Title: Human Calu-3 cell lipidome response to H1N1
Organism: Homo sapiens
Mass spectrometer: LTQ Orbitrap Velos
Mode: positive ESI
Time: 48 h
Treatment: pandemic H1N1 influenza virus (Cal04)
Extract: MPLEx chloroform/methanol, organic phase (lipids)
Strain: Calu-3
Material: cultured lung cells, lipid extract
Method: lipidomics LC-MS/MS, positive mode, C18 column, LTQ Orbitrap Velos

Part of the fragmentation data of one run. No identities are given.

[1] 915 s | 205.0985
115.9574 7
144.9952 7
146.9370 15
149.1252 47
163.1722 34
163.9890 12
187.0800 76
188.1547 12
200.0948 12
201.0915 25
202.0515 75
203.1057 100

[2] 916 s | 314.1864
91.0529 100
92.0548 15
95.8874 14
105.0321 81
106.0351 39
106.8727 17
128.8608 13
144.8548 17
161.0863 13
193.0977 55
205.0972 27
219.1138 52
255.8840 51
274.9630 28
297.1612 23

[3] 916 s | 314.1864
106.0042 2
108.1146 2
183.0368 2
192.9751 2
193.9621 3
202.0476 1
218.1187 1
219.0391 59
256.1247 1
260.2946 1
268.2153 2
269.2703 1
278.1324 1
279.2255 1
287.0013 1
296.2576 13
297.2040 100
298.0804 3

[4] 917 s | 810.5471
120.9644 5
121.0631 16
131.0684 12
133.0840 100
147.0783 17
149.0938 8
163.1094 5
165.0885 13
175.0941 6
177.1094 18
191.1039 5
207.9949 36
209.1139 5
247.2020 56
273.2169 7
291.2276 67
603.5262 9
625.5071 5

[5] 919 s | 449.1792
97.0035 7
117.0084 100
147.0184 43
149.0339 11
159.0182 5
165.0286 27
179.0441 11
197.0544 5
210.9889 4
211.0486 4
213.0041 12
215.0798 5
243.0146 54
323.1723 3
353.1825 6
361.0909 10
417.1527 10
449.1762 4

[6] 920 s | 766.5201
117.0895 3
121.0630 16
131.0683 11
133.0840 100
135.0785 3
147.0782 15
149.0939 7
163.1092 5
165.0885 13
175.0938 5
177.1094 20
191.1033 5
193.1194 3
209.1140 7
247.2019 53
273.2167 7
289.2487 4
291.2274 66

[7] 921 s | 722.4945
121.0631 17
131.0683 10
133.0840 100
147.0783 15
149.0937 7
163.1093 5
165.0884 18
175.0939 5
177.1094 21
184.0706 6
191.1037 5
193.1196 4
209.1136 7
247.2019 52
273.2166 7
289.2477 4
291.2274 69
335.2521 4

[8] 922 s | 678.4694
91.0530 3
121.0630 43
131.0686 3
133.0840 100
135.0784 7
147.0783 28
149.0939 11
163.1093 10
165.0885 23
175.0941 3
177.1093 10
184.0708 4
191.1037 5
193.1188 3
209.1141 4
247.2020 89
273.2176 4
291.2275 63

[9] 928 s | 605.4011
93.0687 8
95.0843 100
97.0999 51
107.0840 11
109.0997 67
111.1156 27
121.0995 37
123.1153 34
135.1147 39
137.1304 16
149.1304 18
151.1469 8
153.1253 9
165.1611 10
247.2373 19
265.2481 43
267.2639 10
289.2485 8

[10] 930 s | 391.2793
133.1198 4
148.9797 70
167.0219 16
177.0862 2
193.2209 2
195.1405 8
251.1352 1
261.0939 22
263.3216 2
269.1909 11
279.1259 100
285.3420 3
313.1768 5
345.1825 2
363.2640 2
373.2372 9
374.2691 2
375.1384 2

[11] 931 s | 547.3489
177.1107 4
208.9859 4
283.1894 5
349.9856 4
362.4207 4
427.1953 4
442.3195 5
461.5266 4
486.0874 6
487.3254 41
489.1182 16
491.3265 10
505.2095 4
511.0910 6
515.4545 10
529.2305 50
530.3361 100
531.3427 8

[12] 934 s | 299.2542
91.0530 100
92.0563 90
93.0598 15
105.0321 22
130.0713 21
168.0866 16
181.0983 10
182.1016 35
183.1051 24
193.0983 14
194.1012 47
195.1049 35
205.0983 10
206.1013 54
207.1046 65
220.1167 47
221.1199 63
253.1911 14

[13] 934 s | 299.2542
141.1770 4
142.1448 5
169.1258 5
181.1711 3
182.1548 8
183.1059 5
194.0829 5
197.2288 3
198.9279 6
206.0491 12
219.1163 10
220.0453 65
221.0932 100
239.1899 7
243.2154 2
253.2495 5
281.1730 18
282.2264 7

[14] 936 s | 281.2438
93.0482 5
98.9869 5
135.1100 11
143.0622 4
161.0143 5
165.1402 6
175.0539 4
185.1802 8
196.2148 6
196.9494 4
203.2604 7
207.1990 9
235.1679 20
239.1761 4
245.1508 26
263.2622 100

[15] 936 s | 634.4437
121.0630 21
131.0682 6
133.0840 100
147.0782 14
149.0940 6
163.1088 4
165.0885 25
175.0939 3
177.1094 23
191.1039 5
193.1193 3
209.1138 11
221.1352 4
247.2020 46
273.2176 7
289.2492 3
291.2275 76
335.2535 5

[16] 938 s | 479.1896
147.0222 3
179.0269 2
193.0360 3
195.0177 4
243.0099 2
273.0566 96
323.2440 2
339.1732 11
367.1199 4
369.1554 4
391.1179 7
419.3503 3
423.1036 100
447.2545 21
449.2013 3
460.7368 2
461.4198 7
462.3636 3

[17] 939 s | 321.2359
123.1261 5
179.1244 6
205.1837 10
209.0241 5
210.9896 11
217.0584 27
229.0548 5
245.2330 6
247.2544 5
255.2099 7
261.1163 6
264.0818 14
265.0533 75
266.1038 8
275.2177 25
277.3002 7
285.3115 9
303.2828 100

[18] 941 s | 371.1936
83.0979 3
101.1366 2
151.0973 1
158.9577 40
165.0103 6
195.0732 1
211.0922 5
215.0239 100
241.1809 1
259.1837 2
271.1418 2
315.1738 6
328.9186 5
341.1681 1
353.1775 4
355.0836 2

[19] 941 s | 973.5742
263.0422 1
319.1044 10
375.1666 100
431.2277 37
487.2906 6
531.2560 2

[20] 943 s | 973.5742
263.0793 4
319.0970 10
375.1537 56
430.4363 1
431.2299 48
487.3025 100
487.9719 7
531.3585 1
955.6947 2
956.7308 1

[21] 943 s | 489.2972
103.0607 2
106.8645 1
129.8496 1
133.0844 2
184.0701 5
236.1733 1
249.0853 2
291.2527 1
319.1047 5
320.1075 18
321.1105 17
375.1676 10
376.1700 55
377.1724 100
432.2304 3
433.2342 11

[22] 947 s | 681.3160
177.0096 1
194.9354 100
237.0758 1
291.2557 2
313.1967 1
321.2303 1
547.2540 1
575.6187 2
599.2247 2
620.3774 1
621.1959 3
625.4124 1
637.4439 1
639.1706 1
645.2062 2
646.3806 1
663.3895 33
664.5010 32

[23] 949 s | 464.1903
84.0013 19
150.0305 28
211.0300 24
257.0500 100
257.9931 53
309.2101 33
310.8742 27
346.9665 27
352.6879 16
354.2094 26
356.0487 28
365.3983 59
407.1419 40
407.8774 24
414.0156 9
434.2249 18
446.2166 18
447.4171 65

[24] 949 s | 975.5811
263.0459 2
319.1043 13
320.1081 11
321.1115 3
375.1664 95
376.1703 100
377.1729 36
431.2278 28
432.2317 38
433.2348 17
487.2883 3
488.2939 7
489.2976 4

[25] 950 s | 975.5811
263.0121 6
264.0117 2
264.9861 1
319.0708 10
320.1215 7
321.1567 3
375.1286 53
376.1164 55
377.1550 20
431.1932 35
432.2127 49
433.2061 19
487.2686 70
488.2897 100
489.2925 61
489.9861 1
975.5839 4

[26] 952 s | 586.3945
243.1977 1
309.2053 2
415.2258 2
431.2508 4
481.4100 2
487.3443 27
488.2889 2
525.3005 16
526.3582 26
527.2273 2
528.1812 3
529.2940 2
530.2881 2
531.2368 3
541.5719 2
545.1797 12
568.4564 52
569.4304 100

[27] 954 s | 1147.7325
404.9963 8
617.2205 14
637.3666 15
639.4525 100
643.8790 10
660.4827 17
702.3679 8
961.5577 32
1026.3652 10
1058.5840 10
1059.5344 14
1088.9224 15
1104.1042 21
1107.6742 12
1129.8156 49
1130.4840 16
1133.4727 11
1137.4894 20

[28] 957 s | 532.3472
319.1043 8
375.1661 100
431.2274 49
487.2890 11

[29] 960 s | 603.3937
208.7760 5
247.2669 18
263.2931 20
312.2425 8
337.1013 5
362.0757 4
472.8289 5
487.3318 10
505.1455 48
506.2958 16
543.3268 18
544.4099 37
545.1915 24
547.4138 32
548.2681 18
561.2092 100
562.4748 51
597.5424 5

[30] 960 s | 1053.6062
210.9603 4
253.8930 4
300.2011 5
332.4088 9
430.2654 11
529.7040 5
569.6203 12
584.2899 25
585.1720 34
655.2012 18
806.3923 8
883.5516 22
910.3456 7
918.6903 7
973.6355 17
997.4879 100
998.5487 12
1033.5895 8

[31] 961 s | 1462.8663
336.0659 17
502.4925 14
516.0702 16
560.7034 15
624.8118 16
638.4932 18
784.6157 15
953.7015 37
975.6945 73
979.3621 31
1028.7440 15
1167.7800 17
1172.7811 22
1246.8665 22
1273.4277 14
1281.8163 48
1429.1462 100
1435.9816 89

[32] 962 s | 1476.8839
443.7429 7
579.3149 12
682.1719 9
876.5833 45
1199.1870 33
1262.5017 9
1302.7571 8
1330.9258 7
1358.0985 13
1361.7020 11
1376.8339 11
1381.9208 100
1384.5154 15
1423.0890 33
1424.6162 15
1441.9227 10
1467.7708 7
1476.8857 18

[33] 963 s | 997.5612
134.8300 3
210.0333 3
221.9244 3
375.1499 9
453.2082 3
454.2130 4
472.1113 2
495.7706 3
509.2709 56
510.2739 100
511.0995 16
511.2768 51
551.2053 3
591.9864 3
729.2657 3
819.1890 3
827.0184 2
925.2015 3

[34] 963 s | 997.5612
406.3206 2
485.2310 1
489.3414 3
509.3391 55
510.4067 100
511.4126 60
512.3610 3
551.1051 1
737.5439 3
751.5515 1
827.4675 3
925.3702 1
940.7332 10
941.5449 12
943.6448 2
958.1533 1
959.5469 2
979.6904 8

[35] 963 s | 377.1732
263.0428 11
264.0462 38
265.0484 53
319.1019 4
320.1081 35
321.1106 100
375.1536 2
377.1724 51

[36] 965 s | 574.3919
319.3086 3
335.0350 4
346.2025 3
389.2990 3
403.4126 3
431.2169 12
465.1712 3
486.1926 4
487.3494 100
488.5413 4
511.2555 3
516.3705 6
518.6324 4
528.4236 6
529.4560 6
547.1252 6
556.4742 15
557.3582 5

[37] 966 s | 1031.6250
120.8703 6
120.9062 6
121.9824 7
201.8908 6
319.0883 12
337.0251 7
344.1991 6
374.1474 9
375.1466 20
436.7462 7
446.4255 7
508.2260 6
529.3047 8
757.6889 8
919.3661 26
974.3564 6
975.4305 100
976.4305 45

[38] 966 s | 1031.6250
528.3416 2
529.3092 6
530.2417 3
544.2279 3
545.2671 4
918.4210 8
919.4425 8
920.5366 3
950.5551 2
973.7296 4
974.5032 43
975.5887 100
976.5841 36
977.4636 3
1013.1193 5
1013.7855 2
1014.6514 3
1029.9557 3

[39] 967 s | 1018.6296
280.9952 1
531.3547 83
532.2767 100
533.1105 3
533.8171 2
555.1868 2
571.2820 4
573.3083 5
614.7372 2
659.2874 1
707.2759 1
734.4371 2
775.3893 3
813.4780 2
963.6284 2
983.4553 2
996.2990 2
1000.8967 4

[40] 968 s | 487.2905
263.0425 1
319.1049 19
375.1668 100
431.2284 14

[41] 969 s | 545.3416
184.1416 90
185.2000 2
234.7627 4
326.1377 9
395.4431 9
452.7705 2
485.3195 4
488.1788 2
502.9437 1
526.4620 62
527.5112 100
536.0619 13

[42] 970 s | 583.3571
97.0748 100
113.0167 6
121.8733 6
129.9373 6
314.8270 7
374.1660 6
375.1517 12
376.1550 9
380.1232 7
393.1693 8
426.1253 7
473.1392 86
475.4651 7
497.2232 7
525.2448 42
531.2446 6
533.5378 7
543.2498 20

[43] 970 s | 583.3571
303.1176 5
337.0922 8
431.3921 3
473.2198 100
474.0487 5
487.2923 8
497.1791 5
522.1264 4
523.7684 5
525.2604 70
527.2255 6
528.0694 4
539.1064 5
543.3176 3
550.2153 3
562.2963 12
565.4066 9
566.3456 5

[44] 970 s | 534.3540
226.1341 1
263.0290 2
320.1128 3
321.1116 3
375.1635 18
376.1701 70
377.1721 91
431.2285 5
432.2310 44
433.2341 100
488.2945 6
489.2952 51
534.3536 8

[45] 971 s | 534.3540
377.2617 1
432.2832 10
433.2730 17
488.1848 17
489.2879 100

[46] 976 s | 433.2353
98.9828 100
105.0321 19
115.0526 6
147.1144 1
191.0810 1
193.0981 78
208.9499 26
210.9466 33
212.9433 4
244.9935 3
320.9142 7
321.0237 2
321.1097 1
322.9117 5
376.1686 2
377.0847 2
377.1718 6
417.0832 3

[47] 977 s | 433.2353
104.9597 29
193.0385 6
209.0223 4
210.9901 8
309.1747 29
313.2313 10
318.8811 12
319.9250 4
320.8983 76
321.8436 4
322.9195 50
324.0268 3
376.1853 24
377.1577 70
415.1884 100
416.2183 5
417.2198 3
424.8089 8

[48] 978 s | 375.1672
255.2285 1
263.0432 45
319.1049 100
375.1668 56

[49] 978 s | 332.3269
91.0530 1
117.0683 1
119.0839 87
212.2341 32
214.2499 1
332.3264 100

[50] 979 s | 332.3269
117.1111 1
119.0090 28
212.1978 68
214.2114 4
314.2041 1
332.3237 100

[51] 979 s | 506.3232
175.0318 5
251.7683 6
356.0214 3
391.4606 5
398.1541 4
408.3641 6
418.7861 8
433.9495 4
446.2758 5
449.2650 4
450.1896 4
461.8603 4
463.2484 9
468.3842 8
488.2967 31
489.3776 100
490.2095 4
506.3211 57

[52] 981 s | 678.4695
121.0631 21
131.0683 7
133.0840 100
135.0785 5
147.0783 14
149.0938 9
163.1092 6
165.0885 18
175.0936 4
177.1094 23
191.1036 5
193.1192 4
209.1137 8
247.2019 45
273.2177 6
291.2274 71
335.2537 4
678.4742 4

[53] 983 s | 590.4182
121.0631 25
131.0685 5
133.0841 100
147.0784 13
149.0941 7
163.1094 4
165.0886 33
177.1095 24
191.1037 6
209.1141 13
221.1360 4
247.2021 48
273.2171 6
291.2278 82
335.2537 6
447.2518 6
573.3921 3
590.4237 4

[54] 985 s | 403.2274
209.2198 1
213.0406 1
239.2341 1
265.2393 2
269.1694 4
273.1266 2
279.2783 2
281.0739 1
283.2331 3
303.0796 1
310.3158 3
329.1309 100
345.3850 3
361.1630 7
367.1213 2
371.0878 4
375.6587 1
385.3185 15

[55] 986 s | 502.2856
269.3007 1
361.2714 100
484.3044 11
485.3776 19

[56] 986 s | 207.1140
91.0531 100
115.0527 1
129.0681 59
178.0752 1
179.0829 2
207.1138 50

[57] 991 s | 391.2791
105.0322 5
133.0839 2
149.0210 100
161.0340 3
167.0314 9
179.0424 1
193.0979 23
195.1194 1
279.0265 1
313.1538 11
335.0396 5
335.0931 6

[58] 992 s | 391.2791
89.0394 2
113.0569 6
148.9814 27
167.1933 8
177.1087 2
195.1266 8
261.0674 5
279.1129 31
285.2734 2
307.2980 5
310.9413 2
313.1714 100
331.3303 4
335.0626 29
347.0606 2
349.1973 6
353.3254 2
373.3083 12

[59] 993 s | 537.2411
281.1359 11
282.1506 10
327.3177 4
403.3016 4
419.8356 4
447.4131 3
452.1352 3
453.2322 4
477.2532 4
479.3284 13
493.1976 3
496.2841 4
502.6954 7
504.1768 24
505.1857 3
518.5115 3
520.0793 100
528.5335 15

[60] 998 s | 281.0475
104.9494 2
137.0467 2
149.1244 3
151.1382 6
155.1059 10
163.1961 3
171.1243 2
175.1476 2
177.2023 3
203.1010 4
223.0706 3
235.1907 10
239.0735 5
245.2184 18
250.1824 2
262.2609 11
263.2145 100
272.2961 3

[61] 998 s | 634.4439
121.0630 15
131.0683 9
133.0840 100
147.0781 10
149.0936 7
165.0883 23
177.1093 30
191.1033 4
209.1139 11
221.1346 5
235.1293 4
247.2018 28
273.2165 6
291.2273 74
335.2526 8
491.2762 5
617.4160 8
634.4472 9

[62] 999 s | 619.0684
110.0767 7
158.0781 5
193.2021 5
219.0192 5
237.9005 6
243.2514 6
303.9427 6
327.7795 6
329.9395 6
333.3105 7
451.1573 100
486.7376 6
551.3113 7

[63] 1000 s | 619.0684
127.0409 2
155.0208 12
291.1816 2
443.3837 4
447.3690 4
451.2344 24
488.2820 4
509.2786 3
523.3607 3
558.4056 5
559.3475 4
560.3832 6
561.3111 20
563.2372 5
573.4039 14
574.4921 12
601.0749 100
601.9891 9

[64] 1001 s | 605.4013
95.0844 100
97.0999 68
107.0842 9
109.0998 70
111.1154 39
121.0996 46
123.1152 42
125.1307 12
135.1148 46
137.1302 21
149.1306 24
151.1459 13
163.1458 11
247.2390 29
265.2487 86
267.2648 45
547.2555 11
605.3983 30

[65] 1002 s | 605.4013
247.2295 3
265.2054 13
267.3091 4
273.3339 4
442.2043 3
469.1917 4
489.2769 3
532.5250 3
542.0048 3
543.2069 6
544.2491 3
545.2733 12
546.4459 8
547.3114 100
570.5436 4
587.4293 13
588.4202 4
597.1265 3

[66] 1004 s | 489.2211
315.3218 2
368.9690 3
376.3826 9
377.2182 7
387.2671 2
400.9572 3
421.3222 2
429.2581 2
431.3506 5
432.3296 48
433.2526 100
443.2816 5
445.4079 2
453.2403 4
466.2917 3
471.3450 21
472.4858 8
480.8982 13

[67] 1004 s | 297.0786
91.0530 100
95.0843 16
105.0684 31
109.1000 9
121.0995 7
123.1151 8
129.0682 11
167.0838 13
169.1561 10
181.0984 21
193.0981 36
205.0980 49
219.1135 37
241.0593 13
243.2076 7
261.2176 18
279.2275 48
281.0467 55

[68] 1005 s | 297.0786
181.2013 3
193.0329 2
205.0921 1
219.0934 32
237.1371 1
241.1738 1
261.2763 5
267.0595 1
269.2984 1
279.1787 41
280.9831 100

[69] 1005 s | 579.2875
95.0842 2
117.0083 39
145.0990 2
331.1251 32
337.0181 10
359.0751 8
369.1783 6
377.0852 18
387.1869 76
391.0653 2
393.0818 8
409.1108 18
415.1378 5
433.1473 100
465.1727 96
493.0851 3
495.0854 2
523.1541 19

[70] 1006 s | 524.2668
95.0842 2
106.0483 3
119.0839 4
120.9644 54
121.0993 2
129.0527 3
145.9956 7
164.0059 71
194.9998 5
203.1762 7
269.2225 3
339.2840 6
361.2684 56
383.2501 62
401.2589 3
463.2134 3
481.2252 100
524.2641 8

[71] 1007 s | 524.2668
163.9267 6
339.2766 15
383.2775 4
401.2169 4
419.2514 1
463.2625 3
481.2312 100
506.2596 18
507.2898 1

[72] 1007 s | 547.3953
90.0618 14
121.0630 68
122.0663 23
124.9358 20
133.0840 100
134.0873 24
147.0783 18
165.0885 43
166.0919 18
167.9771 49
177.1093 12
185.9872 23
247.2019 43
248.2052 59
291.2272 29
292.2310 52
486.1992 32
504.2095 16

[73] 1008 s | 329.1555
91.0529 2
98.9828 14
105.0322 2
105.0684 5
117.0682 1
133.0628 8
147.0779 1
174.9890 2
187.1088 100
195.0326 1
199.1085 3
203.0436 1
209.0926 10
213.1239 3
227.1392 7
227.1744 1
268.2595 15
269.1859 22

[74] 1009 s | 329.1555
133.0378 4
175.0327 4
177.0512 2
185.1764 2
187.0246 100
207.0225 3
208.1604 2
209.0789 9
217.0534 1
227.1662 4
235.1694 2
250.9709 14
253.0965 21
255.0990 5
268.2369 17
269.1157 75
273.1537 8
311.2137 20
